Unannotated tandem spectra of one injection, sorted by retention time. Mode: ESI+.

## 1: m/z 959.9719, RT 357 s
# abundant [above 30% of base peak]
959.9728
# less abundant [5-30%]
445.7840 646.3790 662.6044 677.8862 683.0234 687.8244 701.2112 731.6603 731.8746 777.6750 799.7004 819.2738 828.5999 880.1597 903.6202 911.8024 912.1217 923.0012 958.1462
# low abundance [below 5%]
261.7487 358.4008 768.6263 799.1007 957.9966

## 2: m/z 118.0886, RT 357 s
# abundant [above 30% of base peak]
118.0865
# less abundant [5-30%]
100.0229

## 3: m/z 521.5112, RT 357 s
# abundant [above 30% of base peak]
498.4956 507.5001
# less abundant [5-30%]
250.9138 270.8821 281.8609 295.8437 330.7791 331.9789 349.9060 350.4025 368.8828 372.7960 393.7752 398.1592 428.3326 429.0339 429.3046 453.9466 464.3247 485.1144 491.7790 498.9900 503.7945 507.9980 508.4962 512.5051 516.4951 517.0122

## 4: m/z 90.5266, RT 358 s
# abundant [above 30% of base peak]
88.0240
# less abundant [5-30%]
90.5247

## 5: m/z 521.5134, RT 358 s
# abundant [above 30% of base peak]
247.9364 266.9836 301.1109 313.9403 339.9792 342.8171 374.3001 427.3385 427.8273 434.8520 439.8098 451.4964 468.3800 498.4871 506.8239 507.5076 508.0144 521.5192
# less abundant [5-30%]
157.0797 229.9220 249.9096 319.9357 349.3568 415.9050 433.9514 462.4797 497.7867 511.0219

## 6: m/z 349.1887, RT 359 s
# abundant [above 30% of base peak]
291.9027 299.8978 349.1854
# less abundant [5-30%]
232.9305 240.9889 267.2699 270.9157 282.8994 314.8466 329.9074 330.8873 331.2307 333.2134 333.2329 333.3045 338.8941 347.2672
# low abundance [below 5%]
304.3788

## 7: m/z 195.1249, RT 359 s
# abundant [above 30% of base peak]
152.9464 175.9750 176.9783 177.0062

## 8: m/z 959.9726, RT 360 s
# abundant [above 30% of base peak]
959.9637
# less abundant [5-30%]
358.7199 386.9848 534.0035 693.2101 704.7042 727.3127 769.0795 829.6031 891.0190 902.0182 941.6412
# low abundance [below 5%]
416.0015 639.9771

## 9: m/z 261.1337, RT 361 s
# abundant [above 30% of base peak]
261.1312
# less abundant [5-30%]
184.0991 230.9297
# low abundance [below 5%]
111.1243 183.0948 232.9330 243.0302 256.9299

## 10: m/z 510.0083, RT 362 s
# abundant [above 30% of base peak]
308.8931 400.8615 408.8331 461.1430 489.4886 498.4892 498.5247 498.9952 507.4934 507.5866 507.9905
# less abundant [5-30%]
311.9052 365.0249 377.8890 429.3226 431.7227 446.8491 451.9608 454.0012 474.7945 476.9184 484.9939 490.0155 490.1417 492.8206 499.0224

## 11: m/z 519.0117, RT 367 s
# abundant [above 30% of base peak]
276.9583 281.8798 338.9483 371.8557 444.8419 451.9985 494.8332 498.4782 499.0000 499.8192 503.7768 507.4930 516.5024
# less abundant [5-30%]
229.9133 250.9138 304.3739 329.8753 385.4682 406.9672 436.8035 460.4944 461.9932 502.7900 504.5556 504.7284 508.0048 510.9327 517.0192

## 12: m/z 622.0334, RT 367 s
# abundant [above 30% of base peak]
622.0303
# less abundant [5-30%]
195.0911 208.9835 247.0116 306.8761 356.9091 364.8882 368.8804 373.9582 389.3725 391.9793 392.8145 399.3640 418.3374 429.8380 470.8380 474.8662 477.8257 485.8479 492.7848 498.8094 499.8064 514.8329 525.2889 532.2634 543.7040 568.9188 605.1230

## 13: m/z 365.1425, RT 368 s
# abundant [above 30% of base peak]
132.9317 135.0097 225.1129 251.0826 263.8798 270.8892 343.9407 346.9056 347.3708
# less abundant [5-30%]
321.1076

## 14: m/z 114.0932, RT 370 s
# abundant [above 30% of base peak]
114.0916
# less abundant [5-30%]
90.0168

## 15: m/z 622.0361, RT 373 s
# abundant [above 30% of base peak]
310.9091 468.3234 569.2996 622.0299
# less abundant [5-30%]
246.9653 269.9392 293.0755 384.8110 386.9424 414.7765 422.2005 431.0540 556.5689 588.9733 589.3674 592.7620 602.0328
# low abundance [below 5%]
336.2380

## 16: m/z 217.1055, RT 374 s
# abundant [above 30% of base peak]
217.1031
# less abundant [5-30%]
200.9804
# low abundance [below 5%]
195.9603

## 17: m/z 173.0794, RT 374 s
# abundant [above 30% of base peak]
173.0781
# less abundant [5-30%]
130.0394 131.9259

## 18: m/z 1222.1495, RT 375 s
# abundant [above 30% of base peak]
301.1416
# less abundant [5-30%]
302.1411 319.1480
# low abundance [below 5%]
303.1416 375.1348 496.9520 737.6144 752.6103 824.0958 828.6288 951.2739 1110.1215 1165.5356 1190.5377

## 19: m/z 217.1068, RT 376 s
# abundant [above 30% of base peak]
217.1077
# low abundance [below 5%]
160.9905

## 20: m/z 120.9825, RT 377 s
# abundant [above 30% of base peak]
84.9606

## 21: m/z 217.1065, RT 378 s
# abundant [above 30% of base peak]
183.1375 201.0792 203.6497

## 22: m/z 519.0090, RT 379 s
# abundant [above 30% of base peak]
507.5014
# less abundant [5-30%]
175.9884 277.0769 292.8951 301.1263 309.8424 372.7940 381.1755 398.9480 405.8934 424.8287 425.3175 443.9891 451.4756 453.2991 470.8645 475.9112 481.5752 500.2644 508.0153 510.1730
# low abundance [below 5%]
441.8094 507.8287 516.5895

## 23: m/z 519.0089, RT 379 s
# abundant [above 30% of base peak]
310.8959 360.8448 395.4594 395.4824 498.4803 499.5032 507.4985 516.9760
# less abundant [5-30%]
98.9889 360.9349 385.8540 388.7590 388.8270 411.9431 412.7500 418.9925 433.9324 454.8152 463.2035 464.8494 466.8903 501.7719 502.8216 504.5235 506.4431 508.1297 516.4832 519.0158

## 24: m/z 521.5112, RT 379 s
# abundant [above 30% of base peak]
304.8477 358.8788 367.8375 368.8859 406.1713 408.8257 413.8433 451.4911 456.8535 472.2954 472.9382 491.9711 498.5015 498.9692 503.0417 507.4940 510.0089 518.9926
# less abundant [5-30%]
271.9442 350.3974 410.8377 415.9159 424.8372 445.3292 503.2894 506.8271 511.7885 516.4978

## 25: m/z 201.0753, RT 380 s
# abundant [above 30% of base peak]
201.0718
# less abundant [5-30%]
159.9450

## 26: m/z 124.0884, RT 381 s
# abundant [above 30% of base peak]
124.0889
# less abundant [5-30%]
100.0319 111.0365
# low abundance [below 5%]
82.0298

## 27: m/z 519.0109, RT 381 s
# abundant [above 30% of base peak]
95.0080 327.8721 379.3801 399.3498 442.4987 454.9465 482.7807 498.4838 499.9962 507.5035
# less abundant [5-30%]
247.9412 248.9197 321.3797 330.9582 340.9291 349.9922 384.8228 398.9813 419.1784 430.2261 438.8650 442.9904 468.3239 500.8697 508.4359 516.5097 516.7887 517.3514

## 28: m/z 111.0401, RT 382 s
# abundant [above 30% of base peak]
88.0209 99.0147 100.0335
# less abundant [5-30%]
97.0252 111.0415

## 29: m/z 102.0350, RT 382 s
# abundant [above 30% of base peak]
88.0240 99.5296

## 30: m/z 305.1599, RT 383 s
# abundant [above 30% of base peak]
305.1571
# less abundant [5-30%]
257.3763 260.1288 275.5896

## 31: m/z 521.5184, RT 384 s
# abundant [above 30% of base peak]
507.5048
# less abundant [5-30%]
161.0303 202.9501 229.9161 230.9482 236.8563 286.8839 308.8594 315.9132 321.8750 340.9194 350.8778 354.8883 367.3712 394.8898 410.3433 414.4953 427.3432 444.9338 452.9485 453.0090 486.7955 490.4847 492.3163 498.5024 498.6604 518.5117 519.4887

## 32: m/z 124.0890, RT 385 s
# abundant [above 30% of base peak]
124.0882
# less abundant [5-30%]
123.0909

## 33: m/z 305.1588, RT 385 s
# abundant [above 30% of base peak]
305.1588
# less abundant [5-30%]
113.0598 266.9002 267.1201 273.0305 276.8947
# low abundance [below 5%]
107.0733 276.9420

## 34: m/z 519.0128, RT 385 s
# abundant [above 30% of base peak]
357.8547 490.5645 498.5015 507.4999 510.0003
# less abundant [5-30%]
211.0450 252.8663 331.8901 337.9477 340.9062 370.9620 388.7451 395.4745 395.9883 403.9608 411.8043 445.1541 451.4805 460.8125 463.8042 471.6749 473.3064 480.8041 498.9963 501.4875 510.9111 516.5011 517.1446

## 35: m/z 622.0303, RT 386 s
# abundant [above 30% of base peak]
622.0292
# less abundant [5-30%]
246.9150 272.9395 281.3386 287.9414 297.8335 344.3532 350.8748 361.3851 386.8949 407.8759 431.1046 431.8724 442.7892 450.8074 458.8275 489.3138 525.9482 532.7549 540.0233 541.1979 545.7435 548.2917 555.7407 557.9938 573.4977 581.6881 602.8828

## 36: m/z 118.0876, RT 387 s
# abundant [above 30% of base peak]
118.0871
# less abundant [5-30%]
98.5099

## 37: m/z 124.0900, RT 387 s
# abundant [above 30% of base peak]
124.0869
# less abundant [5-30%]
89.9660 98.0025

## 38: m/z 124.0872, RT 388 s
# abundant [above 30% of base peak]
100.0957 124.0894
# less abundant [5-30%]
83.0605

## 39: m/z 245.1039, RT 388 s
# abundant [above 30% of base peak]
245.1023
# less abundant [5-30%]
134.0705 146.9153 186.1064 190.2392 196.9039 221.1502 233.0942

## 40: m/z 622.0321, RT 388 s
# abundant [above 30% of base peak]
344.8277 365.9890 384.8639 437.7927 509.8286 545.2395 592.7603 622.0292
# less abundant [5-30%]
133.0888 144.0090 252.9358 315.8405 336.8149 349.8695 374.0193 389.8525 426.3132 479.7994 486.4730 491.9415 492.8189 514.8303 544.9578 552.8916 578.7857 583.7422 585.7570 620.0265

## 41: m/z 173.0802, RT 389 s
# abundant [above 30% of base peak]
173.0797
# low abundance [below 5%]
130.0482

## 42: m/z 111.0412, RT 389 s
# abundant [above 30% of base peak]
79.0203 88.0245 97.0280
# less abundant [5-30%]
92.9490 100.0602 100.1014

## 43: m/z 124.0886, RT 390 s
# abundant [above 30% of base peak]
124.0412 124.0878

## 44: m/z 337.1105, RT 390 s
# abundant [above 30% of base peak]
139.0400 182.1117 241.0069 243.8677 252.8690 287.8696 319.2117 320.9153 329.8799 337.1061
# less abundant [5-30%]
245.1731 294.9262 310.8675 312.9435 318.8871 332.8570 335.2249

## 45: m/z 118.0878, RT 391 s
# abundant [above 30% of base peak]
118.0879
# less abundant [5-30%]
79.9072

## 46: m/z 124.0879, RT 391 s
# abundant [above 30% of base peak]
100.0339 124.0891
# less abundant [5-30%]
86.9634

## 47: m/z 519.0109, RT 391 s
# abundant [above 30% of base peak]
341.8901 413.8710 442.4916 452.8302 468.3155 477.4800 479.4140 498.9933 507.4998
# less abundant [5-30%]
103.0136 226.9165 247.0918 320.9159 397.4880 421.7872 429.3542 431.9368 433.4718 435.8355 446.8733 454.9548 463.2970 484.3723 484.8639 489.5110 505.0728 507.9843 510.0066

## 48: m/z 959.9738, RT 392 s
# abundant [above 30% of base peak]
959.9632
# less abundant [5-30%]
350.8314 518.8772 555.7558 644.7564 736.9688 741.1199 753.0104 755.9791 757.1446 757.2676 784.6867 786.6471 803.0466 803.1572 832.6224 833.6249 863.6186 878.0289 885.5307 899.1010 923.0914 951.1504
# low abundance [below 5%]
675.2021 780.2225 848.6080 884.6400

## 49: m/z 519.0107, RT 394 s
# abundant [above 30% of base peak]
330.8440 333.8404 395.4849 430.8412 498.4931 507.4964 509.9938
# less abundant [5-30%]
268.2118 321.9294 388.8618 413.8979 435.8386 442.7907 444.7543 468.8392 469.8198 495.5650 498.7784 517.4912
# low abundance [below 5%]
88.1048

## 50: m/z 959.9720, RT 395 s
# abundant [above 30% of base peak]
959.9691
# less abundant [5-30%]
164.1592 311.2910 457.2405 566.6992 607.3205 660.7517 709.0294 714.6863 721.0296 745.7178 749.1959 804.6770 854.9709 860.6733 873.6447 881.6141 883.8947 943.7106 957.0292
# low abundance [below 5%]
121.8844 859.7913 916.0040

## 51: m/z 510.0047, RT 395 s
# abundant [above 30% of base peak]
429.4882 455.0312 465.0177 507.4974
# less abundant [5-30%]
271.0741 297.1906 303.0047 342.8821 348.1706 372.7854 449.5028 454.9218 458.9406 460.8032 471.7915 483.9468 491.8472 501.2759
# low abundance [below 5%]
370.9846

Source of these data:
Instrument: maXis
Study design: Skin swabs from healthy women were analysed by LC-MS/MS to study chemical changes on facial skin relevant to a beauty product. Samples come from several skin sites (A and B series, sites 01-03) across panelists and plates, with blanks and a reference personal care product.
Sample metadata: run type: pooled QC; method: C18 reverse phase, ESI positive, maXis
Dataset: Shiseido skin samples
Tags: skin, beauty products
